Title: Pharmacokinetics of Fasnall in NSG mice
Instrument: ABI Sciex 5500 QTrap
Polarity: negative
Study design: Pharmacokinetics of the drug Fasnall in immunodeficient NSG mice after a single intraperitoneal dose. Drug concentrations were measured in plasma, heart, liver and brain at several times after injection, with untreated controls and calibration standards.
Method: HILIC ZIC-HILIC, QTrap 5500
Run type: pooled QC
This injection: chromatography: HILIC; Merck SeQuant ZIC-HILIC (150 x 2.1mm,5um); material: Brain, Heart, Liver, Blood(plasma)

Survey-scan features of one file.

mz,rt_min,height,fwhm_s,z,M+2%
255.230,1.36,2.6e4,18,-,-
253.217,1.36,1.9e3,21,-,-
227.202,1.41,4.6e3,17,-,-
143.108,1.47,4.0e4,13,-,-
93.035,1.66,5.6e5,11,-,-
195.045,1.69,4.4e5,11,-,-
269.249,1.69,7.2e3,11,-,-
88.052,2.58,1.6e5,10,-,-
87.009,2.58,1.7e4,10,-,-
73.030,2.62,3.2e4,119,-,-
87.009,3.05,2.8e4,12,-,-
71.014,3.05,5.3e2,12,-,-
44.998,3.12,1.6e6,122,-,-
62.033,3.29,4.0e6,74,-,-
59.014,3.32,7.0e5,74,-,-
59.015,3.32,9.0e4,74,-,-
147.045,3.71,9.2e5,14,-,-
120.012,4.93,5.9e4,5,-,-
120.012,5.14,8.9e3,7,-,-
120.012,5.43,3.8e4,6,-,-
79.957,5.68,1.8e4,7,-,-
78.960,6.04,1.8e2,19,-,-
102.056,6.22,8.3e5,11,-,-
128.035,6.22,1.2e5,11,-,-
120.012,6.25,4.3e4,12,-,-
79.957,6.25,4.1e3,9,-,-
88.040,6.45,4.8e5,9,-,-
115.004,6.45,1.2e5,11,-,-
128.035,6.54,9.4e4,14,-,-
99.009,6.62,2.1e3,19,-,-
73.033,6.65,1.4e4,19,-,-
115.004,6.68,1.7e4,7,-,-
120.012,6.80,3.8e4,5,-,-
79.957,6.80,1.3e4,16,-,-
71.014,7.05,5.9e3,15,-,-
74.007,7.08,8.8e4,15,-,-
120.012,7.11,3.4e5,15,-,-
71.014,7.11,4.2e3,40,-,-
120.012,7.27,1.2e5,8,-,-
79.957,7.45,2.2e3,19,-,-
115.004,7.52,8.4e3,25,-,-
120.012,7.68,2.8e4,26,-,-
71.014,7.76,5.2e3,17,-,-
99.009,7.80,2.6e3,31,-,-
173.009,8.10,1.1e3,19,-,-
111.009,8.13,8.2e3,25,-,-
71.014,8.15,5.4e3,10,-,-
71.014,8.40,4.8e3,21,-,-
87.009,8.40,2.3e3,6,-,-
120.012,8.53,8.4e3,22,-,-
71.014,8.53,4.8e3,21,-,-
115.004,8.53,4.4e3,13,-,-
